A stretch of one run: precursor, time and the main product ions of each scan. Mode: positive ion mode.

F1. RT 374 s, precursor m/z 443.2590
159.1337 6
163.1778 7
174.0654 9
175.1124 8
177.1117 12
189.1550 7
195.1311 8
217.1589 9
257.2224 6
317.2235 6
363.3116 100
364.3125 16
372.2547 9
391.2573 7
399.3677 7
425.3562 6
427.3022 13
440.3322 8

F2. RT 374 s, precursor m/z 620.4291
89.0581 56
131.0870 41
133.0836 70
147.0998 39
159.1012 44
177.1093 58
250.1775 32
325.2159 100
342.9981 35
424.3063 37
440.2567 33
490.5900 35
581.7205 33
603.4119 72
604.4219 87
617.3654 33
617.8698 72
618.3701 46

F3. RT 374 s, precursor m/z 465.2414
89.0613 6
90.0615 5
133.0788 5
133.0952 5
227.1964 19
228.2014 7
242.0966 4
265.1664 6
281.2215 5
297.1816 6
323.1537 5
331.1829 6
385.2921 100
386.2974 24
403.8676 4
451.3626 17
463.2678 9
465.2442 6

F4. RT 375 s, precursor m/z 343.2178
95.0873 4
180.8712 4
231.0016 4
249.0070 5
256.2045 5
271.0710 4
285.2548 5
299.2313 5
305.1895 5
325.2122 82
326.2113 22
326.3058 3
331.1421 5
341.1296 3
341.2589 7
343.2203 100

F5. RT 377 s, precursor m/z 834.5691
131.0696 3
133.0836 12
161.0921 3
175.0937 4
177.1068 7
178.1182 5
179.1208 3
193.0548 3
215.0344 4
227.1983 100
228.2051 13
429.2988 3
584.2698 4
780.4880 4
817.5705 6
831.4957 4
832.4989 6
834.5767 73

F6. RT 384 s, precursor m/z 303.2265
109.0982 30
123.1154 10
133.1014 7
135.1161 10
147.1101 8
151.1140 6
165.1243 6
193.1211 43
194.1227 6
201.1646 19
205.1263 7
206.1232 6
219.1336 8
247.1686 6
257.2229 67
258.2273 13
285.2197 13
303.2291 100

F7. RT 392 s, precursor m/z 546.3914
127.1445 3
133.0821 13
165.0878 6
175.0923 2
177.1131 6
193.1205 4
209.1161 5
228.1181 6
247.2021 11
248.2054 3
291.2287 7
315.1779 3
359.2080 4
403.2282 8
529.3734 59
530.3729 15
543.3716 3
546.3981 100

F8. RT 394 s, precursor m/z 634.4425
89.0584 5
103.0710 3
131.0617 3
133.0850 17
135.0819 4
147.0767 3
148.0821 2
163.1114 7
195.1235 3
203.1608 3
221.1359 4
247.2046 2
269.2213 2
291.2306 12
573.3856 2
617.4232 20
618.4288 5
634.4512 100

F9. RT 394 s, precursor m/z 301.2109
99.0946 71
157.1049 86
159.1132 50
160.0811 41
160.1154 57
173.1273 69
174.1370 43
175.0722 52
193.1198 72
219.1408 54
220.2096 33
225.1245 54
255.2138 100
267.2154 28
267.8897 45
275.2805 40
277.8237 65
292.1724 30

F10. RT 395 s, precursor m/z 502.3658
103.0727 6
121.0619 5
133.0819 11
149.0923 8
165.0920 9
177.1102 6
247.2035 10
265.7096 5
291.2300 16
335.2605 4
359.2029 23
360.2076 11
441.3337 5
485.3489 84
486.3468 31
487.3495 8
500.3380 5
502.3727 100

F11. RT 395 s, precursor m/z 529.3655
103.0713 16
122.0646 10
133.0840 35
177.1145 10
177.1813 10
209.1177 13
243.2333 11
247.1990 11
253.1597 9
291.2291 21
292.2328 11
315.1785 12
359.2068 9
403.2349 56
473.3407 10
526.4257 10
527.4381 12
529.3730 100

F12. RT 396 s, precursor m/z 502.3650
133.0829 12
165.0870 45
177.1117 11
210.1141 12
227.1226 19
249.2032 12
291.2227 13
315.1789 13
338.2269 13
359.2002 36
360.2060 13
387.1807 12
407.2113 12
485.3446 100
486.3514 31
499.3286 20
500.3398 17
502.3601 67

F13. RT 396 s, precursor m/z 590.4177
89.0611 10
133.0876 17
165.0938 12
177.1110 16
207.0708 10
208.1350 11
216.1247 10
247.2022 13
281.1797 10
291.2352 12
353.2126 10
398.9267 11
449.3459 10
564.3111 11
573.3972 50
581.3415 9
588.4206 15
590.4249 100

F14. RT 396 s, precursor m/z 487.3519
87.0412 3
89.0556 7
93.0710 2
121.0622 3
131.1093 2
133.0850 9
142.1608 2
149.0929 3
165.0917 4
171.1748 2
209.1111 3
229.2209 4
283.1785 3
291.2369 3
309.2333 2
359.2114 3
485.3457 13
487.3586 100

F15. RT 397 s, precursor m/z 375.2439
133.0864 13
208.9803 7
209.0557 11
259.2673 9
294.1760 15
296.2605 8
311.1751 11
315.2568 3
327.2338 12
329.1859 8
331.1839 9
336.1943 7
337.0674 4
338.2274 5
375.2475 100

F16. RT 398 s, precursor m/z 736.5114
127.0738 3
131.1020 3
133.0835 11
147.0755 3
165.0865 3
175.0964 3
209.1182 5
261.2193 3
288.2414 3
305.2415 9
463.2328 3
511.3345 3
526.2596 3
677.4804 4
719.0538 4
719.5222 5
734.4883 4
736.5153 100

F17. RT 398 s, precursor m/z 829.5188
101.0543 3
133.0872 3
134.0787 2
259.1714 3
305.2468 2
375.2534 2
477.2609 2
480.2473 3
519.2051 3
525.3037 2
552.2916 2
672.1162 3
742.4651 2
748.3398 2
808.9703 2
825.5716 3
825.8470 3
829.5289 100

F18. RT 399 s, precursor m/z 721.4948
133.0831 4
190.1479 1
193.0571 1
244.2071 1
261.2221 4
291.2279 1
306.2417 2
365.2009 1
383.1786 7
385.2252 1
549.3141 1
609.3737 1
654.7433 1
675.5121 1
719.4166 2
719.4897 10
719.5734 2
721.5037 100

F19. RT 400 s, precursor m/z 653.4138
131.1134 1
133.0830 2
147.0996 1
175.1315 2
185.1854 2
191.1327 2
215.1980 1
221.1391 2
229.2193 3
243.1179 2
273.2386 3
291.2539 1
375.1930 1
553.2994 2
650.4249 2
650.9256 3
651.4169 1
653.4218 100

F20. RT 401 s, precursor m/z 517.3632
165.0881 10
177.1068 8
185.1269 6
187.1440 12
195.1067 6
207.1374 6
209.1174 7
253.1444 6
261.2175 6
265.1848 6
282.2686 8
359.2005 9
409.3082 7
455.3168 7
499.3578 68
500.3719 11
515.3308 26
517.3687 100

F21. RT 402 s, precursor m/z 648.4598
91.0727 4
133.0833 11
165.0921 7
177.1094 10
189.1536 4
206.1496 4
261.2181 9
300.1947 4
305.2413 8
457.2876 4
478.3805 4
589.4339 5
620.3392 4
631.4454 14
632.4332 4
645.4201 11
646.4210 10
648.4650 100

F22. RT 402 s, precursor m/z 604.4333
89.0588 11
115.0749 6
133.0839 10
165.0939 8
177.1099 8
210.1182 5
212.1426 4
229.2172 10
253.1461 7
261.2211 9
273.2436 4
305.2484 12
306.2435 5
489.8249 4
587.4153 28
588.4255 8
602.4118 5
604.4406 100

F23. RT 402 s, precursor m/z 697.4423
133.0850 4
145.0842 3
147.0943 2
177.1134 2
203.1572 2
205.1452 2
229.2111 3
244.1223 2
279.2276 3
287.1992 2
331.1632 2
361.2100 2
395.2546 2
479.2969 2
597.3230 12
598.3246 2
694.1398 2
697.4484 100

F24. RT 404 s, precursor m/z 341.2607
85.0722 13
143.0117 14
149.0932 12
174.1005 15
243.9658 14
265.1551 14
285.2209 15
290.2577 17
298.2932 12
323.2009 10
339.2356 14
339.2677 10
341.2654 100

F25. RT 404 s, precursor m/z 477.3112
89.0520 1
133.0851 5
155.1012 1
186.9845 1
221.1325 2
243.1164 1
243.1514 2
263.2179 1
265.1662 1
268.1506 1
282.2740 4
307.1936 1
375.3011 1
445.2847 1
470.2614 1
475.3062 21
475.8040 9
477.3164 100

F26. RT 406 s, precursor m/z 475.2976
127.1108 6
133.0850 22
165.0902 4
169.1850 4
177.1092 15
188.0972 7
261.2147 4
319.2192 5
341.2837 7
349.1483 4
373.2159 14
373.7157 17
375.2053 5
437.3078 5
456.3551 6
472.2960 6
473.7850 5
475.3044 100

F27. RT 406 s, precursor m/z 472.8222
89.0592 28
133.0852 53
175.0973 18
221.1423 15
232.1276 36
254.1370 27
262.2291 14
289.1708 17
315.1749 20
333.1893 20
362.2145 20
365.1651 14
370.7318 26
373.2134 100
375.2059 14
437.2393 24
455.3371 31
472.8236 23

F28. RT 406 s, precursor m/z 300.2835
80.9504 16
110.0986 17
125.1275 4
161.1121 16
177.1597 11
216.9424 15
239.1457 13
239.2411 18
240.2483 6
254.2621 11
263.2346 14
266.1093 15
282.2730 10
283.2693 9
284.9582 3
296.8243 12
300.2828 100

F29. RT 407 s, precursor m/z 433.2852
89.0581 18
107.0512 7
107.0728 6
133.0862 12
156.0904 7
165.1002 6
177.1080 14
205.1422 7
222.1342 7
228.1152 7
243.1516 7
293.1369 7
340.2080 11
340.7152 8
373.2275 7
431.2778 60
431.7847 19
433.2881 100

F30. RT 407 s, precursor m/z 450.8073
89.0593 75
133.0850 42
166.0834 23
177.1091 64
210.1072 45
221.1318 36
232.1241 52
241.0538 23
265.1601 29
298.1684 20
337.9778 20
340.2281 28
340.7161 57
351.1971 100
351.6960 60
415.2616 19
437.2346 28
438.2379 44

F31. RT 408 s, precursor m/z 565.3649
125.1400 2
131.0669 3
133.0823 4
145.1189 2
191.0730 2
229.2140 10
235.1493 2
273.2400 5
287.1447 3
287.2580 5
433.3473 2
561.8479 2
562.3660 15
562.8621 16
563.3247 2
563.3676 7
563.8609 4
565.3709 100

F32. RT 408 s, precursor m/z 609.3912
87.0370 3
177.1134 6
185.1811 5
233.1359 4
253.1774 4
259.0774 4
263.1304 4
284.1066 3
292.7135 3
321.2310 5
509.2699 3
525.8329 4
531.3821 4
606.3901 12
606.7149 4
606.8917 7
607.3962 6
609.3920 100

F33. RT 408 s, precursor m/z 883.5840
101.0585 3
175.0310 4
177.1081 7
185.1879 3
390.9669 4
459.2538 4
465.2017 4
533.4618 4
567.8943 4
707.4120 4
795.5675 4
823.5690 5
847.3391 3
879.6384 6
880.6057 5
881.5518 6
881.6130 4
883.5897 100

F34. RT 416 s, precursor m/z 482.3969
89.0578 7
133.0840 12
177.1114 11
239.1465 4
283.1734 100
284.1771 11
465.3770 16
466.3851 5
482.4032 39

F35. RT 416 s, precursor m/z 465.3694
89.0573 7
101.0631 3
133.0835 22
177.1097 26
195.1185 6
239.1446 8
283.1720 100
284.1774 20
359.2067 3
455.3482 3

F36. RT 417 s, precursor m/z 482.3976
127.1471 3
133.0834 23
177.1082 6
229.2125 4
283.1743 100
284.1802 9
465.3767 10
466.3782 8
482.3996 29

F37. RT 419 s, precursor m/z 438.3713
89.0577 59
90.0619 18
103.0740 17
161.1178 36
177.1027 20
187.1282 21
219.1735 30
239.1470 100
240.1632 29
289.0835 23
298.3490 26
311.1331 27
344.1165 20
390.0195 25
397.1772 21
416.1860 48
418.1989 17
421.3522 44

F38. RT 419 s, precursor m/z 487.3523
131.0833 6
175.1429 5
177.1126 7
213.1034 5
279.1711 5
296.2878 12
297.2089 6
300.9106 6
308.1128 6
347.3169 5
359.1198 5
393.1677 5
403.2191 5
448.1222 5
485.2672 8
485.3052 21
485.3800 9
487.3589 100

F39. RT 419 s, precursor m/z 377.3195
89.0611 10
99.0424 6
133.0895 9
195.0954 7
195.1219 100
196.1244 9
319.2320 11
351.1873 6
358.2416 3
375.3051 6

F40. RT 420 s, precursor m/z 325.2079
83.0841 18
91.0521 5
181.1631 18
201.1616 16
229.1923 12
257.2229 38
265.0828 11
267.1647 17
286.1693 11
303.1803 10
308.8558 8
325.2110 100

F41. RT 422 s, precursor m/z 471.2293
89.0566 4
127.1440 4
133.0871 4
142.9367 5
177.1066 3
185.1840 3
190.9875 3
195.1167 6
205.9745 3
229.2186 6
235.1342 4
243.2338 5
247.0795 3
285.1765 4
341.1660 4
464.3343 4
469.3055 6
471.2334 100

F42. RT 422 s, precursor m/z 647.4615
103.0771 1
175.0960 1
189.1462 1
251.1826 1
256.1671 1
273.2407 1
347.2028 1
368.2387 1
377.2071 1
393.2313 1
441.2314 1
445.2307 1
471.2367 2
547.3915 1
608.3768 1
626.3408 1
644.5131 1
647.4659 100

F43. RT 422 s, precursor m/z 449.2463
89.0545 3
133.0982 3
147.1071 4
149.1318 3
185.1871 4
229.2381 3
262.9391 3
294.2076 4
369.2951 100
370.2986 21
373.2593 4
447.2968 4

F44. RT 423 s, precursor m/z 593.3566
104.0818 15
177.1147 37
199.1032 16
215.1816 17
227.9243 14
231.0240 14
273.7084 16
290.0167 13
349.2298 15
455.3210 13
507.2238 15
582.0923 15
582.9505 14
586.8463 17
590.4114 15
591.3635 42
591.4273 23
593.3526 100

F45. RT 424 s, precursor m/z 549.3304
87.0787 5
89.0562 4
102.0621 3
103.0745 3
133.0817 7
147.1010 3
148.1035 3
161.1121 4
177.1098 7
205.1400 5
227.1924 4
253.1787 3
298.3485 3
411.2463 3
423.1948 3
443.2831 3
547.3617 58
549.3346 100

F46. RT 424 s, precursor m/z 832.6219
133.0829 72
147.0981 77
161.1161 91
185.1946 100
205.1498 66
207.0271 70
228.1850 70
232.1877 95
235.1523 95
279.0819 80
317.2906 86
339.2521 67
485.1100 73
515.2616 97
527.2291 75
561.2812 75
664.4210 70
816.6300 92

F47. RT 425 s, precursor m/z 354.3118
99.0581 9
101.0390 17
113.0753 17
117.0742 11
131.0860 17
161.1018 12
177.1612 18
245.1906 12
259.2174 14
291.2281 18
313.2881 33
320.0184 10
331.3009 100
332.3087 31
333.2946 11
336.3029 12
347.0491 21
354.3155 96

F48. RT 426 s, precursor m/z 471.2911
85.1018 4
87.0449 3
133.0812 3
190.0614 3
195.1211 10
197.1274 4
199.1209 4
257.1848 4
299.2052 3
362.2877 4
391.3414 100
392.2914 3
392.3438 25
393.3600 3
409.1930 3

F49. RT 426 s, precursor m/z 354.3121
102.0382 19
103.0602 18
117.0682 19
147.0817 15
148.0884 12
155.1140 10
222.1124 11
228.1154 18
311.3136 16
313.2946 90
321.3054 15
330.1625 14
331.2977 82
331.3573 12
332.3132 13
349.3055 16
352.3112 21
354.3156 100

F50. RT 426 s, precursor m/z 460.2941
133.0872 17
207.0269 10
210.1182 12
229.1445 13
249.1871 12
287.2225 10
307.6732 19
315.1785 11
324.9848 12
351.1992 12
351.6956 40
353.7106 15
371.1074 14
400.1962 12
401.0931 13
430.3698 11
458.3390 13
460.2989 100

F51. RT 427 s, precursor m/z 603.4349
131.0688 2
133.0847 2
145.1092 1
155.0669 1
175.1329 1
200.1564 2
205.1449 1
231.1662 2
269.2146 1
453.7906 1
454.1803 1
543.3442 2
569.8707 1
584.4720 1
585.8553 1
600.8712 1
601.3812 2
603.4388 100

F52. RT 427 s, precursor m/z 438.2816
109.0981 14
129.1256 14
133.0827 15
140.0628 13
147.0653 13
161.1313 14
175.1494 20
189.1610 34
191.1745 16
206.1913 12
229.1942 11
243.1271 16
287.2495 12
329.1967 16
393.3526 11
397.1860 16
423.3460 14
438.2814 100

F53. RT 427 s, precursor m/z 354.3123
99.0564 6
113.0782 8
114.0778 9
117.0705 21
126.1331 7
131.0848 11
147.0839 8
155.1214 13
158.0669 8
253.0875 6
285.2640 6
295.2723 11
313.2904 20
314.2899 6
331.3002 62
331.9076 8
332.3085 19
354.3159 100

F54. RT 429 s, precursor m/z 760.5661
89.0582 62
133.0855 80
134.0868 20
147.0950 20
177.1112 58
177.1480 17
221.1367 25
303.1856 17
459.2904 24
547.2945 26
547.3340 100
548.3353 20
559.2872 28
562.3290 18
644.3094 19
757.4786 23
758.4446 25
758.5316 22

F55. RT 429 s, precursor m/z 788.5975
87.0420 17
89.0569 38
133.0854 18
175.1267 22
177.1098 21
185.1888 19
229.2118 25
542.8251 15
547.3507 17
577.9825 16
591.3654 100
592.3656 48
603.3459 16
604.3167 18
751.4244 16
771.5889 18
785.4754 19
786.5519 21

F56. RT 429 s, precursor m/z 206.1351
116.9503 6
142.1161 9
165.0970 7
173.1207 11
186.9482 10
187.0948 6
188.1253 32
189.1330 5
206.1370 100

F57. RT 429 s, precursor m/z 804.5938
87.0797 29
131.1055 24
133.0855 100
135.0921 24
172.1829 35
177.1085 45
265.1562 24
277.0409 21
375.1956 23
457.3436 21
559.2755 22
565.3087 27
591.3516 31
621.4291 38
738.4819 22
748.9113 25
762.4696 21
802.5779 31

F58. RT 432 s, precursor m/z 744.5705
101.0590 46
117.0885 31
145.0846 30
191.1218 29
216.2068 28
229.2122 100
273.2383 35
384.7338 31
389.3201 39
559.2795 64
560.2986 32
584.6304 40
603.3279 34
657.7050 34
677.5041 33
678.4863 40
727.4633 34
727.5611 100

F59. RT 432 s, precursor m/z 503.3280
89.0591 8
101.0910 5
125.1274 4
127.1454 7
129.1260 7
133.0858 10
141.0894 4
147.0975 4
157.0778 5
229.1982 4
235.1488 4
279.1211 4
308.7280 5
310.3089 9
347.2012 6
492.8479 8
501.3708 27
503.3337 100

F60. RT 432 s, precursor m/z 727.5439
115.1075 19
125.1319 18
145.1227 26
177.1033 18
185.1889 34
189.1418 20
205.1464 29
215.1979 25
229.2153 96
243.2289 21
273.2385 43
287.2545 33
330.2300 20
331.2793 21
393.3233 29
725.3903 50
725.4937 27
727.5486 100

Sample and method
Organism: Homo sapiens
Instrument: maXis
Preparation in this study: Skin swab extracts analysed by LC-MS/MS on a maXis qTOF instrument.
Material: skin swab extract
Study: skin swabs
